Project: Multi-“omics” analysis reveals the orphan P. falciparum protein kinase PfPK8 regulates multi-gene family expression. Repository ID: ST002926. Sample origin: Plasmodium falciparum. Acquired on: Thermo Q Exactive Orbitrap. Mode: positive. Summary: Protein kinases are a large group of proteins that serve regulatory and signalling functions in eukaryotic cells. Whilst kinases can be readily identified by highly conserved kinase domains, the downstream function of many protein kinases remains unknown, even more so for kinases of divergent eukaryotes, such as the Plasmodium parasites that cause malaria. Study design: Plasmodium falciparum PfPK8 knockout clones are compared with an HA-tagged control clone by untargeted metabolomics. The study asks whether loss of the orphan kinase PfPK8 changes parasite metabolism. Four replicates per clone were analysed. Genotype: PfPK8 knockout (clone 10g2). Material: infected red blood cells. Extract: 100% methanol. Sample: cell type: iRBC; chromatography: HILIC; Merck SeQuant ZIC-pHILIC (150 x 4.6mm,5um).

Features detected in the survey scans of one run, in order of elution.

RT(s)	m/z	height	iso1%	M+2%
467	510.392	1.1e6	-	-
467	712.504	9.1e5	-	-
467	467.324	8.8e5	-	-
467	324.228	7.9e5	-	-
467	226.144	7.5e5	-	-
467	357.239	7.0e5	-	-
467	665.864	4.5e5	-	-
467	428.312	4.2e5	-	-
467	520.340	4.1e5	-	-
467	211.144	3.8e5	-	-
467	343.223	3.7e5	-	-
467	456.306	3.3e5	-	-
467	315.227	3.2e5	-	-
467	248.149	3.0e5	-	-
467	257.150	2.9e5	-	-
467	468.344	2.8e5	-	-
468	244.154	1.4e6	-	-
468	451.327	1.4e6	-	-
468	649.711	1.3e6	-	-
468	130.086	1.2e6	-	-
468	270.315	1.2e6	-	-
468	457.338	1.2e6	-	-
468	360.362	1.1e6	-	-
468	393.223	1.1e6	-	-
468	169.876	1.1e6	-	-
468	423.430	1.0e6	-	-
468	566.427	9.6e5	-	-
468	677.495	9.1e5	37	-
468	230.139	9.0e5	-	-
468	244.263	8.3e5	-	-
468	272.295	8.0e5	-	-
468	456.245	7.9e5	-	-
468	137.344	4.4e5	-	-
469	348.257	1.4e6	-	-
469	214.253	1.3e6	-	-
469	442.267	1.2e6	-	-
469	348.758	1.2e6	-	-
469	330.336	1.2e6	-	-
469	271.074	9.2e5	-	-
469	412.304	8.8e5	-	-
469	325.358	8.4e5	-	-
469	227.677	7.1e5	-	-
469	202.144	6.8e5	-	-
469	316.321	6.2e5	-	-
469	134.081	4.0e5	-	-
469	233.149	3.4e5	-	-
469	100.112	3.3e5	-	-
470	299.711	1.3e6	-	-
470	239.139	1.2e6	-	-
470	339.251	1.0e6	39	-
470	343.307	5.2e5	-	-
470	263.139	4.9e5	-	-
470	97.684	2.6e5	-	-
470	478.322	7.5e5	-	-
470	284.295	7.0e5	-	-
470	465.345	6.3e5	-	-
470	500.271	6.0e5	-	-
470	85.064	5.4e5	-	-
470	829.714	4.8e5	-	-
470	354.373	4.6e5	-	-
470	717.589	4.5e5	-	-
470	525.881	4.3e5	-	-
470	258.181	4.2e5	-	-
470	772.581	2.6e5	-	-
470	1134.784	2.6e5	-	-
471	124.039	9.8e5	-	-
471	256.639	7.1e5	-	-
471	736.575	4.5e5	-	-
471	297.156	4.4e5	-	-
471	334.338	3.9e5	-	-
471	540.318	2.4e5	-	-
471	91.054	2.2e5	-	-
472	669.437	7.4e5	104	-
472	784.583	6.3e5	-	-
472	818.710	5.6e5	-	-
472	749.583	5.1e5	-	-
472	692.522	4.8e5	-	-
472	795.572	3.7e5	-	-
472	789.675	3.7e5	-	-
472	90.745	3.5e5	-	-
472	340.357	3.2e5	-	-
472	756.553	3.1e5	-	-
472	312.362	2.2e5	-	-
472	87.839	2.2e5	-	-
472	351.250	2.2e5	-	-
472	90.520	2.2e5	-	-
472	87.735	1.9e5	-	-
472	786.657	1.4e5	-	-
473	714.507	4.9e5	53	-
473	844.736	4.6e5	-	-
473	802.689	3.6e5	-	-
473	130.966	3.2e5	-	-
473	116.070	3.0e5	-	-
473	251.164	2.8e5	-	-
473	782.569	2.7e5	-	-
473	163.042	2.3e5	-	-
473	667.420	2.2e5	-	-
474	147.076	1.2e6	-	-
474	638.571	6.7e5	60	-
474	299.081	6.3e5	-	-
